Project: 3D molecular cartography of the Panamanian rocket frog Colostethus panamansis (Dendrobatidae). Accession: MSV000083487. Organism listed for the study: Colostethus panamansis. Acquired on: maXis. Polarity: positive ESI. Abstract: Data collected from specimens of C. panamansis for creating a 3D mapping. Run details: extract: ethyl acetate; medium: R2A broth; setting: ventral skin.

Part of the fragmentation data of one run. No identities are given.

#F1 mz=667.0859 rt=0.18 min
strong (>30%): 622.029
medium (5-30%): 477.983 540.001 623.033
weak (<5%): 149.059 394.001 541.012 558.019 620.143 624.029

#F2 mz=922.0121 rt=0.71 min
strong (>30%): 922.005
medium (5-30%): 273.141 301.135 621.931 644.011
weak (<5%): 217.992 315.922 337.868

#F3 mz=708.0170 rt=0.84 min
strong (>30%): 602.026 705.983 708.009
medium (5-30%): 354.050 374.819 374.969 377.011 499.991 540.021 561.993 582.015 583.019 593.684 603.037 622.035 623.008 685.993 688.015 689.636 689.989 690.040 703.997

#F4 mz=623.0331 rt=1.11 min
strong (>30%): 477.989 540.007 623.031
medium (5-30%): 289.943 331.954 351.959 393.971 413.976 415.972 455.986 475.994 541.010 558.017
weak (<5%): 290.928 373.966 457.984

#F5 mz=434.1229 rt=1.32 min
strong (>30%): 182.031 242.055 263.059 272.069 353.091
medium (5-30%): 152.019 170.039 179.040 191.039 200.045 201.044 209.048 225.054 272.155 281.075 317.205 323.077 339.054 344.081 353.661 354.082 423.090

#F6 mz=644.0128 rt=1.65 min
strong (>30%): 644.008
medium (5-30%): 544.833 600.781 602.024
weak (<5%): 370.850 439.745 497.719 504.443 508.664 511.208 513.944 522.257 580.711 623.085 641.006

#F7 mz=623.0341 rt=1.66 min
strong (>30%): 477.989 540.005 623.031
medium (5-30%): 331.952 351.959 393.971 413.976 415.974 455.988 457.985 475.993 541.011 558.016
weak (<5%): 125.992 289.944 395.966 559.019

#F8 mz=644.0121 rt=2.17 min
strong (>30%): 644.010
medium (5-30%): 149.061 208.954 350.074 373.957 416.959 602.022 619.952
weak (<5%): 603.029

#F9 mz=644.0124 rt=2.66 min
strong (>30%): 644.012
medium (5-30%): 149.063 315.118 605.048
weak (<5%): 438.037 490.377 575.771 582.052 602.014

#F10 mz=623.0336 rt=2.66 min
strong (>30%): 477.989 540.006 623.032
medium (5-30%): 331.955 351.960 393.971 413.975 415.972 455.988 457.985 475.994 541.008 558.019
weak (<5%): 287.946 289.943 353.956

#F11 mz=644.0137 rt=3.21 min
strong (>30%): 644.011
medium (5-30%): 602.018
weak (<5%): 149.066 315.125 339.911 340.940 448.861 456.006 476.904 528.309 544.621 564.976 572.864

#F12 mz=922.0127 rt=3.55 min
strong (>30%): 922.007
medium (5-30%): 140.074 678.036 754.591

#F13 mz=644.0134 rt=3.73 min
strong (>30%): 644.016
medium (5-30%): 233.081 285.955 317.754 385.817 419.890 427.381 445.122 458.345 508.774 569.759 602.022 603.018 611.504
weak (<5%): 480.933 555.836

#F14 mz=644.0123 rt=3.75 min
strong (>30%): 644.010
medium (5-30%): 149.062 250.925 503.002 581.991 602.034 639.994
weak (<5%): 290.960 389.888 400.084

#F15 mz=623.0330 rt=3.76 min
strong (>30%): 540.006 623.031
medium (5-30%): 331.953 351.961 393.971 413.977 415.971 455.987 457.982 475.993 477.991 541.008 558.017
weak (<5%): 287.948 289.943 290.930 291.942 329.955 353.957 373.966 395.967 478.988

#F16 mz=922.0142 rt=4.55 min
strong (>30%): 922.008
medium (5-30%): 645.034 716.558 745.708 789.975

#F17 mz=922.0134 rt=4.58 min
strong (>30%): 922.009
medium (5-30%): 565.973 622.027
weak (<5%): 738.524 791.006

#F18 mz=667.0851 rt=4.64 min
strong (>30%): 622.031
medium (5-30%): 540.009 623.035
weak (<5%): 316.905 331.938 415.965 455.979 456.016 475.994 621.916 624.038 630.653

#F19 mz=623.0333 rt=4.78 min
strong (>30%): 477.989 540.007 558.016 623.032
medium (5-30%): 289.942 331.953 351.961 393.971 413.977 415.971 455.987 475.995 541.007 559.018
weak (<5%): 269.937 287.949 291.938 353.955 395.966 457.983 478.986

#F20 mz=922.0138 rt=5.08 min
strong (>30%): 922.016
medium (5-30%): 279.889 303.904 644.020 690.717 775.144

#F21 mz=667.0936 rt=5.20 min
strong (>30%): 622.030
medium (5-30%): 540.012 623.031
weak (<5%): 289.941 318.789 415.992 478.005 488.970 558.040 621.966

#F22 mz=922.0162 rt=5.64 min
strong (>30%): 922.008
weak (<5%): 522.736 599.762 622.014 760.697

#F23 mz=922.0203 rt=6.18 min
strong (>30%): 922.011
medium (5-30%): 132.985 622.017
weak (<5%): 303.856 316.886 320.909 783.739 789.987

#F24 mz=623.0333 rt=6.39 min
strong (>30%): 540.006 623.032
medium (5-30%): 289.945 331.956 351.958 393.972 413.974 415.971 455.987 475.993 477.989 541.008 558.019
weak (<5%): 333.947 353.954 457.984 478.986

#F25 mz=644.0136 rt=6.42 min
strong (>30%): 644.014
medium (5-30%): 149.059 529.719 603.048
weak (<5%): 149.107 285.951 335.887 590.038 617.990

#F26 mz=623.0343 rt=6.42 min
strong (>30%): 540.006 623.032
medium (5-30%): 289.945 331.953 351.962 393.972 413.977 415.973 455.987 475.993 477.989 541.006 558.019
weak (<5%): 269.935 287.947 329.955 373.967 457.983 478.987

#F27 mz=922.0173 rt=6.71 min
strong (>30%): 922.010
medium (5-30%): 622.031 768.576 789.982
weak (<5%): 289.127 302.826 381.779 680.581 698.566 734.596 813.114

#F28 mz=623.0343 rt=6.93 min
strong (>30%): 540.006 558.015 623.031
medium (5-30%): 289.945 331.954 351.961 373.966 393.973 413.977 415.971 455.987 457.986 475.991 477.991 541.008
weak (<5%): 287.949 329.958 333.952 476.993 478.990 559.017

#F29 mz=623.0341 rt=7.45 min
strong (>30%): 477.990 540.007 558.017 623.033
medium (5-30%): 287.946 289.941 290.926 291.941 331.954 351.958 353.956 393.970 413.977 415.975 455.987 457.982 475.993 541.011
weak (<5%): 125.991 329.958 395.968 478.984

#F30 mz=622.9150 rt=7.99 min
strong (>30%): 477.883 477.948 539.975 540.045 540.124 558.019
medium (5-30%): 414.059 415.947 455.919 476.010 476.074 478.029 478.099 479.023 540.968 541.017 557.896 557.979 558.132

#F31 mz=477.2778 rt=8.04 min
strong (>30%): 294.174 432.205
medium (5-30%): 138.092 162.127 168.068 209.120 218.124 266.177 276.154 294.119 312.180 386.194 414.198 415.196 430.181 433.208 434.209 475.252
weak (<5%): 229.028 236.107 351.043 414.268

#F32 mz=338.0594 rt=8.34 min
strong (>30%): 143.023 175.001 181.073 197.064 199.074 202.054 215.014 229.035 235.845 241.051 241.162 247.125 253.049 256.998 278.012 285.172 294.961 302.922 305.185 320.169 333.129

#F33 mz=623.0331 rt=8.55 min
strong (>30%): 539.973 540.046 623.033
medium (5-30%): 331.981 393.944 393.983 415.948 416.002 455.955 455.997 456.029 475.960 476.009 477.973 478.012 540.962 540.992 541.052 557.989 558.055

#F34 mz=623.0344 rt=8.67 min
strong (>30%): 477.989 540.007 558.016 623.031
medium (5-30%): 289.945 290.927 331.953 351.959 353.954 393.971 413.976 415.973 455.988 457.982 475.991 478.991 541.008
weak (<5%): 269.937 329.957 333.946 373.965 395.962

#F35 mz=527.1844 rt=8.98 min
strong (>30%): 181.050
medium (5-30%): 98.026 137.064 138.031 140.041 153.060 155.072 167.084 182.054 183.060 185.084 186.094 199.076 246.111 283.164 325.096 336.189 337.107 339.113 343.097 478.977 525.237

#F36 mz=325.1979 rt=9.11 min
strong (>30%): 325.196
medium (5-30%): 123.079 125.099 137.051 149.016 151.072 153.116 155.085 179.121 210.156 219.057 221.205 236.115 247.086 261.044 269.209 279.052 280.227 289.092 305.200 323.182 323.236

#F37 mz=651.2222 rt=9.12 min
strong (>30%): 277.099 289.096 337.105 338.108
medium (5-30%): 167.066 180.072 184.077 233.075 263.082 278.099 290.081 290.108 307.148 335.185 460.122 460.193
weak (<5%): 111.081 211.093 272.095 335.145 400.220 484.177

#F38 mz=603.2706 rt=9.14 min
strong (>30%): 245.069 263.079 415.161
medium (5-30%): 227.059 264.083 281.087 416.164 433.167
weak (<5%): 209.050 246.072 265.086 413.154 417.163

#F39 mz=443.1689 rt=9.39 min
strong (>30%): 233.077
medium (5-30%): 119.087 149.061 159.113 171.052 203.080 203.118 221.145 233.115 234.080 243.107 243.165 255.175 268.111 277.106 295.073 333.945 369.033 377.145 383.196 425.259 441.214

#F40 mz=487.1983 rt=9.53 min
strong (>30%): 177.052 178.059 325.143
medium (5-30%): 107.049 133.063 137.061 147.081 149.060 153.056 165.057 173.061 179.070 185.098 191.066 231.102 271.093 272.096 283.092 303.084 326.150 444.352 445.351

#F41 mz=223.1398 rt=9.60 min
strong (>30%): 113.097 125.074 135.044 165.030 166.028 178.998 184.203 189.021 195.091 207.029 208.033 209.011 209.952 223.143

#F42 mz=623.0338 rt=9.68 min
strong (>30%): 477.988 540.005 558.017 623.032
medium (5-30%): 291.938 331.954 351.956 353.953 393.970 395.968 413.979 415.973 455.986 457.984 475.994 541.007
weak (<5%): 274.932 289.945 349.968 352.945 373.966 478.980

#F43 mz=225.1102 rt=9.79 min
strong (>30%): 95.083 106.944 148.960 151.077 151.122 166.023 169.036 191.003 196.983 207.033 208.033 209.018 211.077 214.988 216.933 223.085
medium (5-30%): 191.994 211.021

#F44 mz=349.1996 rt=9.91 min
strong (>30%): 349.198
medium (5-30%): 109.105 112.075 137.097 167.000 205.065 256.088 275.202 347.174
weak (<5%): 135.116 139.107 141.086 143.069 151.026 163.117 165.095 175.071 213.155 233.110 255.110 269.112 306.129

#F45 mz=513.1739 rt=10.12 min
strong (>30%): 513.176
medium (5-30%): 105.072 109.103 125.099 149.061 155.104 165.094 166.138 229.160 243.061 277.105 337.108 337.146 379.221 383.127 423.244 425.110 426.119 453.240 461.314 475.229 511.252

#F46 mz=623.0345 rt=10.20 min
strong (>30%): 477.989 540.006 623.031
medium (5-30%): 289.944 331.956 333.949 351.958 393.968 413.978 415.976 455.987 457.984 475.992 541.011 558.017
weak (<5%): 245.934 269.940 329.958 352.943 353.954 395.965 411.981

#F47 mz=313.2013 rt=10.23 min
strong (>30%): 105.035 149.061
medium (5-30%): 95.048 97.103 107.062 107.093 109.099 123.082 125.101 150.067 153.085 163.072 180.147 181.081 195.099 195.171 209.125 223.090 225.047 230.113 239.057 259.070

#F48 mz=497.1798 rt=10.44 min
strong (>30%): 233.078 497.178
medium (5-30%): 234.081 381.094 382.096 437.258
weak (<5%): 101.061 109.104 129.050 185.957 211.990 277.071 278.071 305.098 306.101 317.207 375.213 377.227 378.227 438.246 495.259 495.289

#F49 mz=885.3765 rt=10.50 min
strong (>30%): 825.366 885.372
medium (5-30%): 157.102 185.135 195.098 201.132 233.187 265.183 295.159 309.191 323.192 383.222 384.214 419.243 437.191 438.193 540.401 705.302 765.346 822.401 826.372 827.362

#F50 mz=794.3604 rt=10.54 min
strong (>30%): 437.193 734.335 794.359
medium (5-30%): 292.206 293.210 352.226 379.246 381.264 438.197 494.253 554.268 674.308 735.340
weak (<5%): 135.082 209.128 353.228 381.127 383.199 439.207 453.165 614.294 675.333

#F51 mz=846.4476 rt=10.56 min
strong (>30%): 119.086 135.080 415.212 437.195
medium (5-30%): 136.085 147.064 281.138 282.140 416.214 417.219 438.201 511.221
weak (<5%): 120.090 129.056 153.094 214.013 227.130 263.053 434.218 435.239 449.086 453.209

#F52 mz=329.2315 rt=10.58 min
strong (>30%): 149.057 329.229
medium (5-30%): 105.031 107.085 125.057 169.107 223.063 226.078 293.212
weak (<5%): 121.104 123.120 159.083 177.090 198.054 207.109 217.128 231.181 259.121 275.194 310.340

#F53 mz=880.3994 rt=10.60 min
strong (>30%): 820.377 880.393
medium (5-30%): 183.172 196.120 251.163 318.232 378.241 379.266 437.198 451.243 469.202 497.307 700.318 701.328 760.341 821.383 878.825
weak (<5%): 133.104 189.128 193.121 348.199 878.498

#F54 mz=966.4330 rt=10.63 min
strong (>30%): 966.431
medium (5-30%): 221.135 404.255 846.378 906.408 907.448
weak (<5%): 260.153 349.216 363.278 387.256 405.264 409.238 423.249 464.285 465.285 571.316 666.350 786.399 787.925 906.352 907.401 963.520

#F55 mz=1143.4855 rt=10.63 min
strong (>30%): 1143.477
medium (5-30%): 181.047 195.151 211.169 299.170 371.184 425.162 437.216 553.331 591.347 677.395 733.338 740.339 1083.477
weak (<5%): 275.170 282.965 438.188 597.218 602.326 820.086 963.412 1023.948

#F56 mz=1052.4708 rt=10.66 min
strong (>30%): 1052.467
medium (5-30%): 371.252 430.277 551.318 812.372 992.448 993.448 994.452
weak (<5%): 259.169 263.159 283.121 353.223 441.305 491.295 497.254 518.239 577.348 615.332 643.996 933.420 971.453 1050.564

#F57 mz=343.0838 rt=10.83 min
strong (>30%): 105.034 149.061 265.001 285.026
medium (5-30%): 106.037 147.047 151.078 163.072 164.996 208.978 221.077 226.982 233.002 244.995 265.998 267.016 268.002 269.011 286.028 287.023 313.162 333.029

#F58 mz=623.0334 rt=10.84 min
strong (>30%): 477.990 540.006 623.031
medium (5-30%): 289.942 331.955 337.105 351.960 393.969 413.978 415.970 455.987 457.981 475.991 541.010 558.017
weak (<5%): 269.938 353.952 373.961 391.977 478.996

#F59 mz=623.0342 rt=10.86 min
strong (>30%): 540.005 623.032
medium (5-30%): 331.955 337.103 351.960 353.959 393.971 413.977 415.974 455.989 475.990 477.990 478.983 541.010 558.017 602.022
weak (<5%): 289.941 291.936 311.947 333.947 373.964 457.976

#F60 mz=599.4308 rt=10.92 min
strong (>30%): 599.424
medium (5-30%): 160.119 167.111 287.161 289.148 337.101 338.116 363.142 597.306 597.359
weak (<5%): 132.090 144.087 145.070 150.071 163.135 209.118 307.268 318.173 379.081 513.102 581.364 596.367

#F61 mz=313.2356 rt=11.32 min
strong (>30%): 313.233
medium (5-30%): 105.033 149.057 150.064 193.157 221.189 279.244
weak (<5%): 98.099 109.068 149.137 169.167 173.170 203.195 222.127 231.178 263.041 281.137 293.219 311.205

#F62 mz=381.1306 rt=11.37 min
strong (>30%): 381.129
medium (5-30%): 116.044 148.081 166.087 206.109 234.115 261.108 291.169 308.195 319.222 336.235 379.156 379.197 379.249
weak (<5%): 119.020 124.087 133.075 135.122 149.053 155.081 167.112 251.166

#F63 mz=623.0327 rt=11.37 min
strong (>30%): 477.992 540.005 623.032
medium (5-30%): 209.116 290.926 331.955 333.952 351.961 353.951 365.133 393.970 395.969 413.976 415.973 455.984 475.990 478.987 541.009 558.014 559.021
weak (<5%): 248.979 371.965
